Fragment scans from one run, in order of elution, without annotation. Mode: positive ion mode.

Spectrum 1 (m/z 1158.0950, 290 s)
idx|Ion m/z|rel. int.
1|456.2528|0.07
2|475.2266|1.00
3|475.7281|0.49
4|476.2253|0.75
5|476.7259|0.32
6|477.2248|0.22
7|477.7242|0.08
8|702.8466|0.22
9|703.3488|0.18
10|703.8482|0.35
11|704.3466|0.22
12|704.8492|0.19
13|705.3484|0.09
14|705.8511|0.07

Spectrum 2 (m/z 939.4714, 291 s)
idx|Ion m/z|rel. int.
1|478.2348|0.63
2|479.2381|0.39
3|480.2331|1.00
4|481.2356|0.32
5|482.2376|0.05

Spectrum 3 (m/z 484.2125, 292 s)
idx|Ion m/z|rel. int.
1|133.1048|0.05
2|424.2237|0.09
3|456.2527|0.06
4|480.2311|0.08
5|481.2332|1.00
6|482.2384|0.50

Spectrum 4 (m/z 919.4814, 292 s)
idx|Ion m/z|rel. int.
1|426.2218|0.13
2|428.2300|0.07
3|458.2520|0.23
4|459.2509|0.23
5|462.2378|1.00
6|462.7480|0.07
7|463.2433|0.42
8|463.7414|0.08
9|464.2373|0.37
10|465.2396|0.10
11|475.2241|0.08
12|478.2346|0.54
13|479.2335|0.20
14|480.2324|0.24

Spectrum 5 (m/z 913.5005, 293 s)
idx|Ion m/z|rel. int.
1|218.0569|0.23
2|424.2259|0.51
3|426.2221|0.22
4|452.2527|0.52
5|453.2561|0.34
6|454.2515|1.00
7|455.2565|0.52
8|456.2523|0.98
9|457.2550|0.30
10|458.2489|0.43
11|462.2387|0.49
12|478.2320|0.42
13|479.2350|0.20
14|480.2339|0.27

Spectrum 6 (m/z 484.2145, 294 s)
idx|Ion m/z|rel. int.
1|203.2529|0.07
2|230.0958|0.06
3|254.0031|0.06
4|308.0345|0.07
5|365.1376|0.06
6|383.2006|0.09
7|424.2323|0.12
8|436.7087|0.06
9|457.2621|0.05
10|458.2416|0.07
11|469.7105|0.07
12|480.2300|0.07
13|481.2345|1.00
14|482.2359|0.72

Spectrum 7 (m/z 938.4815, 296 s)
idx|Ion m/z|rel. int.
1|478.2338|0.99
2|479.2370|0.68
3|480.2319|1.00
4|481.2326|0.29
5|482.2380|0.08

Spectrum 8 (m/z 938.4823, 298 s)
idx|Ion m/z|rel. int.
1|478.2336|0.97
2|479.2363|0.45
3|480.2305|1.00
4|481.2326|0.30
5|482.2367|0.06

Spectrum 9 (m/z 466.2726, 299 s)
idx|Ion m/z|rel. int.
1|105.0724|0.03
2|147.0468|0.03
3|214.1000|0.03
4|221.8673|0.03
5|292.9656|0.03
6|384.7304|0.03
7|385.2419|0.03
8|426.2640|0.03
9|435.3043|0.03
10|460.2027|0.03
11|463.2377|0.23
12|463.3412|0.03
13|464.2367|0.31
14|466.2699|1.00

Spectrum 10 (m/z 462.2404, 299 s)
idx|Ion m/z|rel. int.
1|94.0687|0.06
2|165.0745|0.08
3|176.0594|0.06
4|208.1800|0.06
5|220.0562|0.11
6|262.1494|0.06
7|263.1022|0.06
8|316.1086|0.10
9|427.2244|0.33
10|428.2272|0.13
11|446.2030|0.07
12|459.2566|0.13
13|460.2241|0.27
14|462.2375|1.00

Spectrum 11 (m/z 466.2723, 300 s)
idx|Ion m/z|rel. int.
1|95.0498|0.02
2|165.0121|0.02
3|203.1452|0.02
4|296.1999|0.02
5|368.2226|0.02
6|382.4662|0.02
7|395.1902|0.02
8|419.1842|0.02
9|463.2483|0.08
10|463.4398|0.02
11|464.2332|0.21
12|464.2982|0.03
13|464.7473|0.03
14|466.2708|1.00

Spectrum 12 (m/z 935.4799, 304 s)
idx|Ion m/z|rel. int.
1|478.2342|1.00
2|479.2379|0.30
3|480.2316|0.44
4|481.2361|0.08

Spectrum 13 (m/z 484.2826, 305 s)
idx|Ion m/z|rel. int.
1|109.0624|0.13
2|149.0605|0.16
3|164.0728|0.09
4|185.0367|0.09
5|246.0945|0.11
6|387.3028|0.09
7|406.2105|0.14
8|452.2535|0.31
9|453.2582|0.10
10|454.2516|0.12
11|480.2437|0.13
12|481.2353|1.00
13|481.6927|0.09
14|482.2368|0.52

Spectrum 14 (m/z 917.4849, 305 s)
idx|Ion m/z|rel. int.
1|456.2510|0.07
2|458.2680|0.10
3|462.2370|0.53
4|463.2440|0.17
5|464.2422|0.24
6|465.2389|0.09
7|466.2695|0.26
8|467.2690|0.11
9|468.2700|0.05
10|478.2324|1.00
11|479.2393|0.36
12|480.2317|0.40
13|481.2371|0.12
14|482.2365|0.06

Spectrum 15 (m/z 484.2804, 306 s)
idx|Ion m/z|rel. int.
1|149.0608|0.14
2|185.0381|0.23
3|237.0781|0.13
4|282.2442|0.13
5|424.2222|0.14
6|436.2535|0.10
7|437.2594|0.12
8|438.2612|0.12
9|451.2394|0.10
10|452.2553|0.20
11|481.2344|1.00
12|482.2393|0.66
13|482.3026|0.17
14|484.2738|0.24

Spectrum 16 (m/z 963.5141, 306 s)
idx|Ion m/z|rel. int.
1|248.0918|0.09
2|441.2279|0.08
3|478.2326|1.00
4|479.2331|0.30
5|480.2310|0.46
6|481.2430|0.11
7|506.2631|0.65
8|506.3198|0.08
9|507.2599|0.14
10|508.2763|0.41
11|510.2936|0.12
12|513.3293|0.09
13|861.0841|0.08
14|949.8896|0.08

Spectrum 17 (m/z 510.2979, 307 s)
idx|Ion m/z|rel. int.
1|220.0866|0.07
2|235.1152|0.07
3|294.1882|0.08
4|359.7796|0.08
5|382.1782|0.10
6|436.2559|0.15
7|437.2601|0.15
8|438.2572|0.09
9|450.2520|0.09
10|468.2183|0.10
11|507.2765|0.08
12|508.2125|0.09
13|508.2728|0.43
14|510.2951|1.00

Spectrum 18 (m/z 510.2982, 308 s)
idx|Ion m/z|rel. int.
1|203.0630|0.06
2|331.9826|0.05
3|436.2605|0.25
4|437.2667|0.07
5|438.2498|0.09
6|446.1529|0.06
7|450.2411|0.05
8|474.3094|0.07
9|490.2730|0.05
10|507.2788|0.08
11|507.3412|0.09
12|508.2799|0.42
13|508.3440|0.11
14|510.2951|1.00

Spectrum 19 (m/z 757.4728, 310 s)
idx|Ion m/z|rel. int.
1|126.0988|0.10
2|136.0639|0.11
3|199.0985|0.09
4|260.0994|0.11
5|452.2590|0.12
6|475.2031|0.09
7|478.2339|0.11
8|494.2104|0.11
9|504.2581|0.10
10|557.3514|0.09
11|598.6874|0.09
12|630.4073|0.10
13|709.4017|0.10
14|757.4703|1.00

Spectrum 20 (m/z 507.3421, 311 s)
idx|Ion m/z|rel. int.
1|225.1275|0.22
2|251.0875|0.22
3|307.6713|0.23
4|333.2270|0.25
5|336.9714|0.21
6|346.2427|0.22
7|357.9814|0.20
8|380.1541|0.27
9|433.7031|0.20
10|436.2579|0.90
11|437.2718|0.35
12|474.3143|0.22
13|498.2973|0.25
14|507.3366|1.00

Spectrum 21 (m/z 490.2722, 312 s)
idx|Ion m/z|rel. int.
1|163.1487|0.04
2|191.2429|0.04
3|227.1681|0.04
4|230.2344|0.04
5|304.1040|0.14
6|329.2035|0.04
7|375.7246|0.04
8|398.1302|0.05
9|458.2194|0.06
10|470.2967|0.04
11|487.5883|0.04
12|488.2168|0.05
13|488.2805|0.04
14|490.2702|1.00

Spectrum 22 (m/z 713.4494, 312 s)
idx|Ion m/z|rel. int.
1|174.0715|0.08
2|177.0348|0.09
3|177.0904|0.09
4|183.0392|0.08
5|227.1501|0.09
6|275.7441|0.08
7|303.9375|0.08
8|346.9908|0.08
9|352.9541|0.09
10|478.2328|0.09
11|484.2066|0.09
12|484.6840|0.09
13|700.4729|0.08
14|713.4431|1.00

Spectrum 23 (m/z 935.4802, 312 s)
idx|Ion m/z|rel. int.
1|478.2328|1.00
2|479.2360|0.30
3|480.2319|0.36
4|481.2299|0.07

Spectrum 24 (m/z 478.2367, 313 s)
idx|Ion m/z|rel. int.
1|475.7277|0.01
2|476.2526|0.02
3|478.2340|1.00

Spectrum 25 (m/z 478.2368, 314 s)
idx|Ion m/z|rel. int.
1|330.1972|0.01
2|476.2544|0.04
3|478.2346|1.00

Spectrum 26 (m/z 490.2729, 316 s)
idx|Ion m/z|rel. int.
1|167.8254|0.01
2|231.1020|0.01
3|248.0573|0.01
4|304.1091|0.04
5|307.1097|0.02
6|309.1390|0.01
7|332.1165|0.01
8|365.1434|0.01
9|383.1495|0.01
10|387.0678|0.01
11|456.1819|0.01
12|461.2713|0.01
13|473.2663|0.01
14|490.2704|1.00

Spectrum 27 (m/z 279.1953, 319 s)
idx|Ion m/z|rel. int.
1|72.0746|0.04
2|137.0962|0.03
3|161.1393|0.04
4|183.0820|0.04
5|203.1078|0.03
6|204.9781|0.03
7|208.9513|0.03
8|222.9678|0.04
9|232.0675|0.04
10|232.1584|0.04
11|236.1532|0.03
12|248.1090|0.05
13|277.1770|0.10
14|279.1947|1.00

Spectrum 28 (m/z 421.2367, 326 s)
idx|Ion m/z|rel. int.
1|170.9302|0.07
2|183.0257|0.07
3|194.1008|0.06
4|207.1749|0.06
5|223.1345|0.06
6|293.1391|0.06
7|302.1779|0.06
8|316.7348|0.07
9|331.1922|0.06
10|378.3095|0.09
11|391.6889|0.06
12|410.1585|0.06
13|419.2499|0.10
14|421.2347|1.00

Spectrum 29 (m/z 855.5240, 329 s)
idx|Ion m/z|rel. int.
1|273.1301|0.06
2|294.2063|0.07
3|305.1633|0.07
4|351.1993|0.06
5|362.2404|0.07
6|405.2615|1.00
7|406.2635|0.30
8|407.2610|0.11
9|421.2419|0.08
10|607.3846|0.07
11|687.5411|0.07
12|728.2490|0.07
13|758.3723|0.06
14|816.1789|0.07

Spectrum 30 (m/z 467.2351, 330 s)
idx|Ion m/z|rel. int.
1|105.0703|0.22
2|164.0829|0.22
3|181.0874|0.23
4|202.0744|0.22
5|263.1292|0.43
6|289.1463|0.32
7|298.7496|0.26
8|299.1475|0.35
9|333.1639|0.23
10|406.1749|0.27
11|421.2343|0.23
12|439.2411|0.35
13|455.2345|0.24
14|467.2306|1.00

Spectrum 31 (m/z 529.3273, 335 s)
idx|Ion m/z|rel. int.
1|125.0952|0.07
2|168.0289|0.07
3|175.0389|0.07
4|185.1315|0.07
5|238.1483|0.07
6|275.2058|0.07
7|306.2458|0.11
8|363.7000|0.07
9|388.2853|0.11
10|432.2719|0.50
11|433.2769|0.24
12|434.2720|0.09
13|466.9799|0.08
14|529.3235|1.00

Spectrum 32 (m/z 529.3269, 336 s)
idx|Ion m/z|rel. int.
1|111.0475|0.08
2|131.0853|0.07
3|172.0793|0.08
4|217.1973|0.06
5|227.1382|0.07
6|329.0015|0.06
7|348.2467|0.07
8|388.2764|0.08
9|394.6521|0.06
10|402.1585|0.07
11|432.2723|0.83
12|433.2755|0.23
13|434.2846|0.10
14|529.3268|1.00

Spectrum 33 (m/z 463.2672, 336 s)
idx|Ion m/z|rel. int.
1|164.0727|0.17
2|183.1200|0.17
3|185.9962|0.20
4|196.0610|0.17
5|257.1426|0.17
6|308.9290|0.16
7|361.1545|0.16
8|365.2462|0.16
9|370.1377|0.20
10|379.2119|0.16
11|405.2570|0.16
12|428.2339|0.17
13|446.1692|0.16
14|463.2692|1.00

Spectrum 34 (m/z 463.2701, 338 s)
idx|Ion m/z|rel. int.
1|159.0098|0.29
2|196.1196|0.26
3|225.1254|0.27
4|293.1392|0.24
5|314.1410|0.24
6|377.2113|0.35
7|384.7068|0.31
8|391.8388|0.31
9|401.1776|0.33
10|424.9462|0.24
11|428.2299|0.25
12|460.2461|0.33
13|461.2422|0.25
14|463.2681|1.00

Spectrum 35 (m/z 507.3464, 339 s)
idx|Ion m/z|rel. int.
1|122.0605|0.20
2|123.0446|0.14
3|140.0721|1.00
4|141.0754|0.16
5|219.1166|0.28
6|234.2006|0.19
7|300.2408|0.16
8|328.2316|0.16
9|346.2394|0.55
10|378.2638|0.43
11|379.2671|0.25
12|425.2813|0.21
13|443.2912|0.78
14|475.3137|0.45

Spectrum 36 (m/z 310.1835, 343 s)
idx|Ion m/z|rel. int.
1|177.1302|0.04
2|196.1056|0.04
3|204.1389|0.03
4|246.1273|0.05
5|249.1459|0.04
6|250.9330|0.03
7|251.1316|0.04
8|260.9152|0.04
9|272.9856|0.03
10|277.1404|0.04
11|290.1964|0.04
12|291.2651|0.03
13|293.2074|0.04
14|310.1822|1.00

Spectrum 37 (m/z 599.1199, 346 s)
idx|Ion m/z|rel. int.
1|149.0246|0.10
2|246.1514|0.05
3|310.1838|0.07
4|483.2438|0.04
5|505.4829|0.05
6|529.3230|0.09
7|577.1313|0.12
8|578.1380|0.20
9|579.1428|0.14
10|579.1982|0.04
11|580.1409|0.04
12|596.3379|0.07
13|596.6084|0.06
14|599.1171|1.00

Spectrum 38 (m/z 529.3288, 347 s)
idx|Ion m/z|rel. int.
1|348.2522|0.06
2|388.2839|0.06
3|432.2729|0.68
4|433.2757|0.15
5|434.2816|0.03
6|529.3254|1.00

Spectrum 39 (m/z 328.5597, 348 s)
idx|Ion m/z|rel. int.
1|177.0033|0.25
2|190.0129|0.68
3|199.0142|0.21
4|200.0192|0.14
5|208.0224|0.23
6|225.1245|0.22
7|230.0350|0.14
8|239.0387|0.23
9|273.1537|0.16
10|286.0429|0.22
11|304.0445|0.37
12|308.0463|0.46
13|317.0518|1.00
14|326.0591|0.90

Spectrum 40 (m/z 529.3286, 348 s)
idx|Ion m/z|rel. int.
1|348.2524|0.03
2|388.2848|0.04
3|432.2735|0.57
4|433.2770|0.14
5|434.2781|0.03
6|529.3254|1.00

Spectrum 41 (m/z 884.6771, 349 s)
idx|Ion m/z|rel. int.
1|206.0561|0.12
2|306.2433|0.06
3|308.0443|0.10
4|577.1296|0.06
5|596.1082|1.00
6|596.6094|0.78
7|597.1113|0.27
8|597.6107|0.17
9|598.1000|0.13
10|599.1298|0.06
11|605.1114|0.16
12|605.6178|0.20
13|606.1219|0.09
14|884.6755|0.26

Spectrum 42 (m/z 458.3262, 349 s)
idx|Ion m/z|rel. int.
1|143.0853|0.06
2|163.1175|0.06
3|190.0150|0.06
4|193.0497|0.06
5|278.2096|0.54
6|279.2150|0.10
7|317.0467|0.06
8|412.3054|0.07
9|424.2235|0.07
10|426.2218|0.11
11|427.2346|0.09
12|452.7205|0.06
13|456.3225|0.07
14|458.3257|1.00

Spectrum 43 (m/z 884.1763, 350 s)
idx|Ion m/z|rel. int.
1|306.2399|0.06
2|308.0442|0.07
3|596.1076|1.00
4|596.6102|0.57
5|596.6904|0.04
6|597.1070|0.38
7|597.6157|0.09
8|598.1055|0.08
9|605.1108|0.07
10|605.6150|0.09
11|606.1170|0.07
12|614.1130|0.05
13|614.6251|0.04
14|884.1748|0.30

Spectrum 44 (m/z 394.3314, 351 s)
idx|Ion m/z|rel. int.
1|190.0095|0.08
2|199.0129|0.08
3|292.1690|0.09
4|308.0518|0.09
5|310.0001|0.08
6|317.0444|0.08
7|317.2131|0.10
8|318.0749|0.08
9|326.0561|0.14
10|326.1924|0.08
11|344.1501|0.08
12|366.0186|0.08
13|389.6832|0.11
14|394.3304|1.00

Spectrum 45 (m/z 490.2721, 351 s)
idx|Ion m/z|rel. int.
1|218.0544|0.07
2|233.0905|0.09
3|236.1689|0.07
4|277.1768|0.08
5|317.1671|0.07
6|326.0989|0.08
7|401.1655|0.10
8|422.2741|0.09
9|442.1900|0.08
10|443.2319|0.08
11|454.1397|0.08
12|488.2637|0.14
13|488.2951|0.11
14|490.2688|1.00

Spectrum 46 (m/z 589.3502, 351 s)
idx|Ion m/z|rel. int.
1|149.0239|0.07
2|193.0541|0.04
3|221.0805|0.04
4|303.1649|0.04
5|333.1296|0.28
6|388.2834|0.05
7|432.2721|0.69
8|433.2759|0.25
9|434.2833|0.05
10|533.1093|0.04
11|577.1334|0.68
12|578.1438|0.10
13|579.1425|0.07
14|589.3443|1.00

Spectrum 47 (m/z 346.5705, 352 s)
idx|Ion m/z|rel. int.
1|167.9985|0.12
2|177.0005|0.12
3|190.0104|0.55
4|199.0164|0.28
5|221.0275|0.13
6|230.0356|0.13
7|239.0407|0.13
8|264.0164|0.40
9|286.0308|0.17
10|295.0372|0.16
11|308.0444|0.64
12|317.0492|0.84
13|326.0554|1.00
14|335.0613|0.61

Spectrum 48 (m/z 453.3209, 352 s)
idx|Ion m/z|rel. int.
1|148.0520|0.41
2|167.9952|0.46
3|215.1111|0.54
4|256.2209|0.41
5|279.2208|0.49
6|292.2502|0.55
7|334.1351|0.61
8|347.0868|0.45
9|359.2507|0.47
10|386.9966|0.46
11|387.2119|0.47
12|402.2577|0.41
13|414.0884|0.51
14|424.2279|1.00

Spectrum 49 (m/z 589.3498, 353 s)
idx|Ion m/z|rel. int.
1|156.1395|0.02
2|303.1588|0.04
3|333.1299|0.23
4|334.1367|0.04
5|348.2511|0.02
6|388.2782|0.03
7|432.2722|0.50
8|433.2750|0.16
9|434.2789|0.03
10|577.1337|0.11
11|587.3690|0.03
12|589.3452|1.00

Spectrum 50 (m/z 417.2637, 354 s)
idx|Ion m/z|rel. int.
1|98.0329|0.04
2|175.0334|0.05
3|184.0498|0.05
4|203.0397|0.04
5|255.0977|0.04
6|257.8094|0.05
7|309.6774|0.04
8|383.1777|0.04
9|388.2462|0.06
10|397.3018|0.04
11|404.7757|0.06
12|415.2247|0.04
13|415.2942|0.06
14|417.2607|1.00

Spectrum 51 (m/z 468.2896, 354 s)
idx|Ion m/z|rel. int.
1|96.8955|0.11
2|135.0809|0.12
3|145.0649|0.28
4|199.0524|0.44
5|212.0842|0.14
6|214.0817|0.23
7|230.0943|0.22
8|263.1661|0.16
9|436.2596|1.00
10|437.2615|0.28
11|438.2600|0.42
12|440.2902|0.12
13|466.2693|0.20
14|468.2878|0.65

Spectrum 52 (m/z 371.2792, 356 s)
idx|Ion m/z|rel. int.
1|167.9952|0.06
2|177.0025|0.06
3|190.0095|0.04
4|199.0163|0.09
5|212.0235|0.05
6|264.0259|0.04
7|304.0406|0.05
8|308.0456|0.07
9|317.0492|0.10
10|317.1631|0.03
11|326.0532|0.19
12|335.0600|0.08
13|369.2621|0.08
14|371.2766|1.00

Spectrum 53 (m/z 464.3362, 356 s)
idx|Ion m/z|rel. int.
1|69.0114|0.08
2|145.0770|0.07
3|199.0532|0.44
4|217.8220|0.08
5|230.0948|0.17
6|238.2279|0.07
7|278.2075|0.11
8|402.1898|0.07
9|432.3055|0.08
10|435.3408|0.08
11|436.2620|0.20
12|444.1491|0.08
13|462.2301|0.09
14|464.3354|1.00

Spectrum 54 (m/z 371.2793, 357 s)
idx|Ion m/z|rel. int.
1|167.9958|0.06
2|177.0033|0.09
3|190.0115|0.12
4|199.0159|0.20
5|239.0441|0.09
6|286.0312|0.05
7|295.0397|0.06
8|308.0392|0.13
9|317.0516|0.16
10|326.0540|0.23
11|335.0644|0.26
12|336.0696|0.08
13|369.2612|0.54
14|371.2771|1.00

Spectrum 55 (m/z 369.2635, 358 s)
idx|Ion m/z|rel. int.
1|167.9954|0.28
2|177.0024|0.17
3|190.0103|0.37
4|193.0523|0.16
5|204.9839|0.17
6|291.2003|0.16
7|308.0417|0.34
8|317.0180|0.16
9|317.0528|0.44
10|326.0541|1.00
11|329.1962|0.20
12|335.0620|0.47
13|338.0642|0.23
14|369.2622|0.77

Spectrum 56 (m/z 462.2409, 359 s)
idx|Ion m/z|rel. int.
1|164.0751|0.08
2|167.0193|0.08
3|193.0550|0.07
4|207.0191|0.44
5|209.0182|0.17
6|212.1158|0.09
7|278.2101|1.00
8|279.2183|0.23
9|335.0636|0.08
10|403.1045|0.08
11|432.3099|0.11
12|459.2677|0.08
13|459.3377|0.08
14|460.2184|0.12

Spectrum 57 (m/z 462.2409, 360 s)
idx|Ion m/z|rel. int.
1|117.0177|0.05
2|141.0950|0.05
3|207.0183|0.51
4|207.1805|0.05
5|208.0249|0.09
6|209.0172|0.12
7|278.2098|1.00
8|279.2137|0.16
9|297.1521|0.05
10|414.8664|0.05
11|442.2140|0.05
12|460.2229|0.06
13|460.3333|0.08
14|462.2364|0.16

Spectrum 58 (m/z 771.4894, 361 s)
idx|Ion m/z|rel. int.
1|148.1190|0.07
2|154.1211|0.06
3|192.0390|0.06
4|197.1937|0.06
5|232.1011|0.13
6|308.0551|0.09
7|340.2116|0.07
8|349.1662|0.07
9|415.2517|0.07
10|556.7452|0.07
11|599.1107|0.09
12|733.2891|0.08
13|754.8311|0.07
14|771.4827|1.00

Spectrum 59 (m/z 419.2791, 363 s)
idx|Ion m/z|rel. int.
1|142.0445|0.05
2|143.0899|0.05
3|149.0237|0.05
4|171.0618|0.10
5|171.0889|0.05
6|189.0370|0.05
7|293.1374|0.09
8|296.1481|0.06
9|320.2686|0.05
10|326.0485|0.05
11|333.1584|0.05
12|336.0733|0.05
13|417.2617|0.18
14|419.2763|1.00

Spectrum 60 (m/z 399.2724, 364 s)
idx|Ion m/z|rel. int.
1|172.0612|0.08
2|189.0644|0.08
3|200.0429|0.09
4|271.1571|0.28
5|273.0217|0.09
6|301.1417|0.08
7|309.7234|0.08
8|317.0430|0.09
9|318.0536|0.08
10|352.0688|0.10
11|357.0407|0.08
12|397.2286|0.11
13|397.2957|0.10
14|399.2716|1.00

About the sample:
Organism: Cyanobacteria
Acquired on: maXis
Preparation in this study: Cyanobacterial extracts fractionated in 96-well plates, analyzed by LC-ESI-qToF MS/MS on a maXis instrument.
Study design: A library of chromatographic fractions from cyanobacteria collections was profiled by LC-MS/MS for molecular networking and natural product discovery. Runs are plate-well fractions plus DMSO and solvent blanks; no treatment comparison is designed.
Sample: method: LC-ESI-qToF MS/MS, maXis
Data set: Cyanobacteria
Repository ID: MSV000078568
